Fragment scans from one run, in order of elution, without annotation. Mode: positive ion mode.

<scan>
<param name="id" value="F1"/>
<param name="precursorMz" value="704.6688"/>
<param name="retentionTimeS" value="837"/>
<mz>702.5720 484.4199 686.6139 684.5182 685.5911 687.5140 577.2596 380.4178 578.5520 310.1974</mz>
<rel_int>100 94 72 40 38 34 24 22 22 21</rel_int>
</scan>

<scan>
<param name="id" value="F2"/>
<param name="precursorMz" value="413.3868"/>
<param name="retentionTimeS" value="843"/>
<mz>301.1089 302.1776 170.9613 394.3389 395.1442 339.2850</mz>
<rel_int>100 25 11 6 5 4</rel_int>
</scan>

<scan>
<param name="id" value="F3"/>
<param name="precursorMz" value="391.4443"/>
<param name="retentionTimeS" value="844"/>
<mz>149.0209 278.9988 167.0085 150.0096 268.1766 260.8346</mz>
<rel_int>100 31 26 9 9 6</rel_int>
</scan>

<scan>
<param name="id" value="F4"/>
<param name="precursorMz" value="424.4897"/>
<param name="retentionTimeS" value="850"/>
<mz>406.3589 407.3482 350.3905 296.2910 396.4222 360.4220 408.3863 378.3352</mz>
<rel_int>100 25 15 7 6 6 6 4</rel_int>
</scan>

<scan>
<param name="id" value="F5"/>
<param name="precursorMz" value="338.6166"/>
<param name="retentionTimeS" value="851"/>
<mz>321.3274 303.2708 304.3143 322.2785 254.2738 240.2128 167.1063 191.1569 205.1758 163.1837</mz>
<rel_int>100 85 27 22 8 8 7 6 6 6</rel_int>
</scan>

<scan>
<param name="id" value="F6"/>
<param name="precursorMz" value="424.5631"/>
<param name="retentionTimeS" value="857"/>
<mz>406.3586 407.3634 350.3683 296.3503 405.3689 382.1595 378.3517 396.4697 351.3811 408.3194</mz>
<rel_int>100 31 13 11 9 6 5 5 5 4</rel_int>
</scan>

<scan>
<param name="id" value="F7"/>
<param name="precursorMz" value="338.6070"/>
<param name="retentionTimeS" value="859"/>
<mz>321.3141 303.3145 267.0084 205.0632 304.3244 189.0793 149.1104 223.2360 322.3551 239.1056</mz>
<rel_int>100 89 15 13 11 11 10 10 10 8</rel_int>
</scan>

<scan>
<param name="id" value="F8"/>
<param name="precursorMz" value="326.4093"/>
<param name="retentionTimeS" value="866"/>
<mz>296.3318 184.2214 239.1904 316.3033 308.3552 281.0217 137.0738 290.0531 263.1534 317.1066</mz>
<rel_int>100 76 57 30 26 20 19 19 18 18</rel_int>
</scan>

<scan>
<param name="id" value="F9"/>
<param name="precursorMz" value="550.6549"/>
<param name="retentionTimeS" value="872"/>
<mz>296.3689 504.3788 534.4464 465.2178 483.2795 533.2913 505.4867 532.4061 506.3439 343.1844</mz>
<rel_int>100 66 60 47 47 45 32 31 30 30</rel_int>
</scan>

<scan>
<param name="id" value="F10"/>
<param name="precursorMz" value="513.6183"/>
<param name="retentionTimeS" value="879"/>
<mz>429.3851 495.2467 256.2394 497.3924 496.1837 327.1807 492.0128 324.2721 437.4165 494.2309</mz>
<rel_int>100 70 65 46 44 38 35 35 34 32</rel_int>
</scan>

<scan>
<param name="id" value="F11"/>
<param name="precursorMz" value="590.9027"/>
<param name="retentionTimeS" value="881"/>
<mz>589.3383 312.2887 338.3632 294.2844 572.5139 296.3107 573.5614 574.4015 313.2783 333.2361</mz>
<rel_int>100 87 33 32 31 25 21 16 15 14</rel_int>
</scan>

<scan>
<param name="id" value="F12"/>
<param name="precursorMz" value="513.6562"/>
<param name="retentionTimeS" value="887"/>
<mz>256.2662 327.1271 283.2961 495.3244 496.4004 382.3505 471.2493 284.1671 311.2722 494.4591</mz>
<rel_int>100 73 69 42 41 32 29 29 28 27</rel_int>
</scan>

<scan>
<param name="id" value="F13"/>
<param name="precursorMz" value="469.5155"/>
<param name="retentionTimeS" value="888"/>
<mz>450.3848 451.2728 452.3121 283.1274 424.3438 296.3104 425.4152 467.3928 378.3091 368.3167</mz>
<rel_int>100 66 43 39 34 33 29 29 21 20</rel_int>
</scan>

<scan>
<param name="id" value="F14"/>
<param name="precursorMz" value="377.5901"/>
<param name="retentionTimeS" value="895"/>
<mz>159.1131 171.0985 157.1308 253.1724 197.1045 251.1909 142.0824 185.1310 160.1550 183.1169</mz>
<rel_int>100 65 52 47 29 16 15 14 14 13</rel_int>
</scan>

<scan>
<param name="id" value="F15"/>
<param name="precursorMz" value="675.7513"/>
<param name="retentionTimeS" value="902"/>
<mz>541.3051 419.1823 389.1602 657.3400 563.2266 542.2854 336.1692 350.2810 656.5147 285.1065</mz>
<rel_int>100 82 69 45 41 41 33 22 20 18</rel_int>
</scan>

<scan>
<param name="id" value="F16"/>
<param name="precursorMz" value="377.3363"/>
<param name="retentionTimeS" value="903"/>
<mz>293.1981 251.1477 249.1551 307.2188 250.1654 253.1749 283.2628 294.2424 223.1525 297.2114</mz>
<rel_int>100 97 41 34 29 28 21 20 18 18</rel_int>
</scan>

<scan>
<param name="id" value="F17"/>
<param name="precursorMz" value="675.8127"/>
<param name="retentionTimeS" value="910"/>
<mz>563.2516 336.1433 549.2283 350.1612 463.2427 564.2457 419.2235 673.3481 550.2438 657.3898</mz>
<rel_int>100 73 55 46 44 26 20 20 19 13</rel_int>
</scan>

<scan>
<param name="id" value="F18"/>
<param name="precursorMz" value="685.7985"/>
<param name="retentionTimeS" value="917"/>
<mz>640.2256 616.2104 619.0591 640.4135 680.3356 571.7405 552.2758 616.4713 649.1475 515.2941</mz>
<rel_int>100 82 50 48 44 39 39 38 37 36</rel_int>
</scan>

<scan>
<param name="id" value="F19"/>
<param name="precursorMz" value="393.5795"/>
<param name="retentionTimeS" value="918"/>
<mz>268.1546 269.1464 267.1685 335.2535 199.1278 211.1685 270.1682 251.1568 171.1377 309.0982</mz>
<rel_int>100 40 24 15 11 10 9 8 4 4</rel_int>
</scan>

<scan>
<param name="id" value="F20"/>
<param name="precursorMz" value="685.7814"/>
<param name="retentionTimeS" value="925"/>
<mz>640.2764 524.8032 645.6468 429.3736 641.2690 615.6155 642.3865 575.2407 669.0848 474.8380</mz>
<rel_int>100 75 69 63 56 31 31 31 30 30</rel_int>
</scan>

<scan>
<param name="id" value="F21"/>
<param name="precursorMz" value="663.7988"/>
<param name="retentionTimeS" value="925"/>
<mz>607.3121 551.2805 608.3184 552.2805 495.2296 662.2965 496.2319 609.2561 553.2242</mz>
<rel_int>100 62 50 31 15 7 7 6 5</rel_int>
</scan>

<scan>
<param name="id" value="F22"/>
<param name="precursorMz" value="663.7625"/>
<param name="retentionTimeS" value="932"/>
<mz>607.3180 551.2758 608.2904 552.2848 495.2232 609.2635 549.3096 496.2703 336.1658</mz>
<rel_int>100 70 36 23 15 8 7 5 5</rel_int>
</scan>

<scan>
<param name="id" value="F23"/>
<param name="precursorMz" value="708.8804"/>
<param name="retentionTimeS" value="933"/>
<mz>663.3934 664.3187 607.3472 608.3325 665.3468</mz>
<rel_int>100 43 22 7 6</rel_int>
</scan>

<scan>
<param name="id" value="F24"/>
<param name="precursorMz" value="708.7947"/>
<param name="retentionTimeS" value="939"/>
<mz>663.3998 664.3514 607.3309 608.3182 665.4014</mz>
<rel_int>100 41 22 11 6</rel_int>
</scan>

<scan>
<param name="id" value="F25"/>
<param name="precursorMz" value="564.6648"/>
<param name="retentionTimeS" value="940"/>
<mz>296.3148 297.3004 281.3396 547.2455 309.2759 546.4395 310.2585 530.5471</mz>
<rel_int>100 34 13 11 8 8 4 4</rel_int>
</scan>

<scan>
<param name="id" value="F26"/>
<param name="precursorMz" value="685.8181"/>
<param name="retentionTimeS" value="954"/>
<mz>640.2792 641.3378 642.3615 617.3973 618.3341 652.0533 605.1789 585.5549 683.3953 427.3243</mz>
<rel_int>100 41 13 7 6 6 6 6 6 5</rel_int>
</scan>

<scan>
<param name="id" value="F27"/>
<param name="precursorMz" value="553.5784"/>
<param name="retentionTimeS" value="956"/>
<mz>313.1492 327.2061 551.5740 311.2408 535.3792 314.1013 536.4406 507.3092 283.3216 537.3944</mz>
<rel_int>100 25 23 23 17 17 17 14 13 12</rel_int>
</scan>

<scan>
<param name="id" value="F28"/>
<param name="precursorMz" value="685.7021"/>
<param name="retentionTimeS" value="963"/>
<mz>640.3037 641.2915 683.4288 196.1781 642.3254 540.5541 639.4975 681.2285 663.0800 669.3353</mz>
<rel_int>100 35 18 7 5 5 5 5 5 4</rel_int>
</scan>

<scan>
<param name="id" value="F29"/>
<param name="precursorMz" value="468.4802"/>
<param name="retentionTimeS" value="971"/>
<mz>450.3917 368.3674 451.3399 324.2649 283.1209 296.2989 202.0971 449.3429 239.1022 466.4791</mz>
<rel_int>100 73 55 46 32 31 24 20 20 19</rel_int>
</scan>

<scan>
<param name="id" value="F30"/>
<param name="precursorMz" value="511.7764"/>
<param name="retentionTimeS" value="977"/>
<mz>443.3349 296.3231 444.3516 425.3814 297.3527 445.2870 493.3901 426.3916</mz>
<rel_int>100 42 39 11 9 6 5 4</rel_int>
</scan>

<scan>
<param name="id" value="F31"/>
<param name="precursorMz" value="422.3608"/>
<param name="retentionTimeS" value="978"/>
<mz>336.2454 134.1225 337.2120 296.2662 404.3807 338.2616 350.2614 195.1459 125.1555 322.2045</mz>
<rel_int>100 48 32 29 18 13 13 12 9 8</rel_int>
</scan>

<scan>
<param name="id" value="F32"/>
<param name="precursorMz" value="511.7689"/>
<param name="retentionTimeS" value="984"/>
<mz>443.3736 296.3574 444.3578 425.3695 297.3215 493.4242 445.3228 426.3723</mz>
<rel_int>100 41 35 12 10 9 6 4</rel_int>
</scan>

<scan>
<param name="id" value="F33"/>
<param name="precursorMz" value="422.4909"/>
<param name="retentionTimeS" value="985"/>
<mz>336.2589 134.1207 337.2472 296.2834 148.1168 322.2863 350.3445 297.2394 351.3185 404.3064</mz>
<rel_int>100 58 55 32 17 10 10 8 8 7</rel_int>
</scan>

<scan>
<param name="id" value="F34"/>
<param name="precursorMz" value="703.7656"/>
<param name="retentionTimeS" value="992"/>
<mz>569.3731 701.4156 419.1940 701.8139 570.2850 659.4563 657.2897 702.1298 577.3391 684.4448</mz>
<rel_int>100 91 88 66 48 27 24 22 21 21</rel_int>
</scan>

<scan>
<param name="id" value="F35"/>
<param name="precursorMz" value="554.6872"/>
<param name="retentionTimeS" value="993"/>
<mz>324.3280 496.4644 327.2004 311.2831 325.3729 371.1823 536.4520 283.1970 270.2533 539.2716</mz>
<rel_int>100 45 35 34 34 32 24 23 21 20</rel_int>
</scan>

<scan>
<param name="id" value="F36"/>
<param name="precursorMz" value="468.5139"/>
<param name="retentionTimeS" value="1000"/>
<mz>380.3543 438.4293 352.3633 354.3272 308.3547 350.3517 366.3219 381.4052 410.3265 324.2896</mz>
<rel_int>100 69 67 63 55 50 33 32 29 28</rel_int>
</scan>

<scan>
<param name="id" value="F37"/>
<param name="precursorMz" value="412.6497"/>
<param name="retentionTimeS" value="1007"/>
<mz>308.3204 280.3008 354.3129 296.3136 309.3322 366.3858 364.4105 394.3809 348.2974 306.3675</mz>
<rel_int>100 23 23 22 21 20 19 17 13 11</rel_int>
</scan>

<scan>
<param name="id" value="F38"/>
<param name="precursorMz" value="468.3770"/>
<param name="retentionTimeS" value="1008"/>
<mz>380.3517 422.3923 366.3509 410.3399 364.3827 324.3411 438.3831 308.3530 381.3897 382.3760</mz>
<rel_int>100 58 45 42 35 33 32 32 27 26</rel_int>
</scan>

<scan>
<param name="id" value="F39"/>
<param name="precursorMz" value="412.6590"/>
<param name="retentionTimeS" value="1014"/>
<mz>308.3280 366.3501 280.2744 394.3514 354.3060 296.3095 338.2845 367.4117 309.3408 126.0970</mz>
<rel_int>100 87 52 40 33 31 23 22 21 18</rel_int>
</scan>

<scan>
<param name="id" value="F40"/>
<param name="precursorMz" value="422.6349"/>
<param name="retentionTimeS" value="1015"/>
<mz>336.2549 337.2496 351.2776 322.2628 148.1208 350.2220 195.1818 134.1284 296.2268</mz>
<rel_int>100 23 12 10 10 9 6 6 5</rel_int>
</scan>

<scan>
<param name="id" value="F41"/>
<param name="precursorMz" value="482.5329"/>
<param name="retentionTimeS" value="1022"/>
<mz>394.4004 322.3838 368.3646 296.3525 395.3820 324.3139 283.1089 438.3681 352.3297 350.2920</mz>
<rel_int>100 42 42 30 29 28 28 27 13 13</rel_int>
</scan>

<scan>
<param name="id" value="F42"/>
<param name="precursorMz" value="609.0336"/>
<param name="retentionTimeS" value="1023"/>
<mz>324.3266 522.4617 496.4242 450.4759 607.3770 438.4152 552.4475 424.4091 354.9755 592.3726</mz>
<rel_int>100 68 66 52 33 30 29 25 22 17</rel_int>
</scan>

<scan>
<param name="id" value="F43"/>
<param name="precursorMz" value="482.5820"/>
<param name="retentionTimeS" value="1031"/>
<mz>296.3320 324.2964 352.3202 394.3611 283.1084 465.2059 297.3183 424.3693 438.4236 368.3024</mz>
<rel_int>100 53 45 40 36 22 20 20 18 18</rel_int>
</scan>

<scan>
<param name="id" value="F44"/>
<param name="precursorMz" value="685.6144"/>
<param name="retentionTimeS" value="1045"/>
<mz>666.6353 640.3150 667.6414 429.0529 641.2736 683.3692 607.4951 668.5888 430.0205 427.2638</mz>
<rel_int>100 64 38 27 23 19 13 13 8 7</rel_int>
</scan>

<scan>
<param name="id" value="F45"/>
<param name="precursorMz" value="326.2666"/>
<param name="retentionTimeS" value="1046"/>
<mz>186.2351 184.1497 316.1471 125.0262 212.2404</mz>
<rel_int>100 6 5 4 4</rel_int>
</scan>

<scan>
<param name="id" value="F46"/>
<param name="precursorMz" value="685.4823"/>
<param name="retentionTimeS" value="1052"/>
<mz>666.6085 667.6172 429.0390 640.3281 430.0026 683.3646 668.6210 430.9788 648.5836 355.0388</mz>
<rel_int>100 50 40 23 12 10 8 7 6 6</rel_int>
</scan>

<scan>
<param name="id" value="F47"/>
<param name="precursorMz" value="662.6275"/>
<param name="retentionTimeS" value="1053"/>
<mz>549.2553 336.1345 607.3057 551.2532 550.2787 449.2122 337.1043 354.1686 218.1107 495.1780</mz>
<rel_int>100 57 54 45 33 30 15 8 8 8</rel_int>
</scan>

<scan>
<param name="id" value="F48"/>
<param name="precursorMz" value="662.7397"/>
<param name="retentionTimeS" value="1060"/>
<mz>549.2772 336.1515 607.3237 551.2544 550.2515 449.2250 608.2832 337.1336 552.2411 218.0963</mz>
<rel_int>100 72 71 47 36 30 21 21 18 9</rel_int>
</scan>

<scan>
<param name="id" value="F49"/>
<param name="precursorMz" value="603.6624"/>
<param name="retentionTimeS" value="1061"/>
<mz>584.4047 585.1451 321.2821 265.2791 581.1447 247.2751 266.2071 594.0742 559.1643 373.1982</mz>
<rel_int>100 94 74 73 47 46 44 43 40 40</rel_int>
</scan>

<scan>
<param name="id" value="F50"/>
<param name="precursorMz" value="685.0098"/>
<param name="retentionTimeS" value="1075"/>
<mz>666.6489 667.5952 668.5434 648.5294 649.5579</mz>
<rel_int>100 43 10 8 5</rel_int>
</scan>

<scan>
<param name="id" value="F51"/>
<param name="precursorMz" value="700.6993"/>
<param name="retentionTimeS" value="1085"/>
<mz>682.6331 683.6209 664.5513 654.3738 665.7045 680.6419 665.3999 690.4880 600.5814 684.5218</mz>
<rel_int>100 65 22 12 9 8 7 7 6 6</rel_int>
</scan>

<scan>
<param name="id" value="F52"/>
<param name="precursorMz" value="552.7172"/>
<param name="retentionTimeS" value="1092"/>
<mz>361.8802 523.4091 491.3740 362.8497 492.5540 523.7379 491.7273 455.2033 493.1277 359.9054</mz>
<rel_int>100 22 16 13 12 11 11 10 9 9</rel_int>
</scan>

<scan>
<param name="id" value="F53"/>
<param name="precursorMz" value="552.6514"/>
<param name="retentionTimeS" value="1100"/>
<mz>361.8936 552.6478 362.8478 492.2436 492.7890 491.5083 523.7195 493.7074 523.4230 491.8878</mz>
<rel_int>100 18 17 17 15 13 13 12 12 12</rel_int>
</scan>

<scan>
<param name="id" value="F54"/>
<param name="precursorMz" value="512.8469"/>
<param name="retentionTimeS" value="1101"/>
<mz>492.8271 494.8157 493.8042 486.7096 484.6978 455.2311 471.6583 490.1098 490.5786 495.1514</mz>
<rel_int>100 57 55 50 48 48 45 44 44 40</rel_int>
</scan>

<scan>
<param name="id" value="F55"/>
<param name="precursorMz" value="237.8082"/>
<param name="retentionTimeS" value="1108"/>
<mz>206.0741 235.9553 217.9264 218.9845 213.8885 207.0184 220.0737 137.0953 221.2095 191.0181</mz>
<rel_int>100 44 34 11 10 10 9 9 6 6</rel_int>
</scan>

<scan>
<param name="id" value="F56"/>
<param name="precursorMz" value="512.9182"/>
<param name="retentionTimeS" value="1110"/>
<mz>491.5593 495.0591 490.9608 484.7188 486.8512 492.0149 455.2402 490.1849 493.7440 485.4125</mz>
<rel_int>100 85 76 76 70 70 64 58 54 53</rel_int>
</scan>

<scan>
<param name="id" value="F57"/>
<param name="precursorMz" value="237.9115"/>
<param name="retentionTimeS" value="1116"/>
<mz>206.0622 217.9547 235.9205 207.0100 218.9158 118.0620 213.8987</mz>
<rel_int>100 36 27 11 7 6 5</rel_int>
</scan>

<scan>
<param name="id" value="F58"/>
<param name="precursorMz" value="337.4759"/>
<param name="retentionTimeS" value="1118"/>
<mz>205.0849 267.0657 189.0586 293.8494 143.0157 231.0673 249.0363 268.0743 221.1274 206.0233</mz>
<rel_int>100 86 63 37 24 23 19 16 14 8</rel_int>
</scan>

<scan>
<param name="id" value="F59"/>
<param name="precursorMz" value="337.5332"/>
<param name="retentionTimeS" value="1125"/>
<mz>205.0670 267.0347 189.0014 293.8094 249.0610 143.0971 231.0650 206.0618 266.0797 267.9813</mz>
<rel_int>100 95 62 43 35 24 19 15 8 8</rel_int>
</scan>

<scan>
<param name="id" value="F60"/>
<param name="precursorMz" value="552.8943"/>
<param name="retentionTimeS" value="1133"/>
<mz>361.8885 491.9362 490.5751 523.5914 455.2080 523.3202 492.8886 466.2116 491.4243 494.6750</mz>
<rel_int>100 16 15 15 14 13 12 11 11 11</rel_int>
</scan>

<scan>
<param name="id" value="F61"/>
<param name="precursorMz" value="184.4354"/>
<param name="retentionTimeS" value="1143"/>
<mz>142.1098 128.1397 159.9480 124.0886</mz>
<rel_int>100 25 14 7</rel_int>
</scan>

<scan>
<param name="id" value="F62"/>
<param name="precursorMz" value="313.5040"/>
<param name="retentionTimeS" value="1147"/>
<mz>239.1263 107.0893 257.1859 301.0841 258.1941 120.8658 117.0577 137.1812 122.9959 296.2410</mz>
<rel_int>100 100 86 86 85 85 72 69 57 56</rel_int>
</scan>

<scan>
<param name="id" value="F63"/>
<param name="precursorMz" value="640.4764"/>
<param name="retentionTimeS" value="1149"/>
<mz>196.1086 214.1162 527.2100 427.1200 197.1851 528.3370 186.0239 594.8392 427.2470 617.2195</mz>
<rel_int>100 82 60 34 33 17 15 14 11 11</rel_int>
</scan>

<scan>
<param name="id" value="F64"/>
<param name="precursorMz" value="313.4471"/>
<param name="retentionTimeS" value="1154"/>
<mz>239.2838 151.9904 257.2601 109.0690 123.1671 137.0719 255.9295 179.2090 101.1329 219.0532</mz>
<rel_int>100 98 93 83 73 66 49 48 46 42</rel_int>
</scan>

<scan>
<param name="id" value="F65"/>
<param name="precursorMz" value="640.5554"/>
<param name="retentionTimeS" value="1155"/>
<mz>196.1378 214.1039 427.2189 527.2191 625.1468 197.0803 612.2484 613.4711 567.6462 528.2420</mz>
<rel_int>100 48 31 22 18 15 13 12 12 11</rel_int>
</scan>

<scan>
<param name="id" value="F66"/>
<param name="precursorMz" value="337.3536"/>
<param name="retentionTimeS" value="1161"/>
<mz>205.0945 267.0419 189.0377 249.0594 231.0280 143.0851 221.0910 206.0614 268.0121 203.0489</mz>
<rel_int>100 88 56 29 25 20 15 12 12 6</rel_int>
</scan>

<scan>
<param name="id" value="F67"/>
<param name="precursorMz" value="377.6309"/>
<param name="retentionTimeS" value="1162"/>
<mz>159.0813 309.1962 253.1099 171.1480 265.8987 142.0475 251.1699 157.0650 204.9593 320.1165</mz>
<rel_int>100 94 88 70 62 60 58 50 49 46</rel_int>
</scan>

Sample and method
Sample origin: Fungi
Instrument: amaZon X
Preparation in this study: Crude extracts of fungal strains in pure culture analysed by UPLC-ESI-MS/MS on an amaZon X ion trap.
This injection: material: crude extract of pure fungal culture; method: UPLC-ESI-MS/MS, amaZon X; setting: root endosphere isolate
Dataset: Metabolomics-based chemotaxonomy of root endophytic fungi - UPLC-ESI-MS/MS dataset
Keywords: Endophytes, Fungi
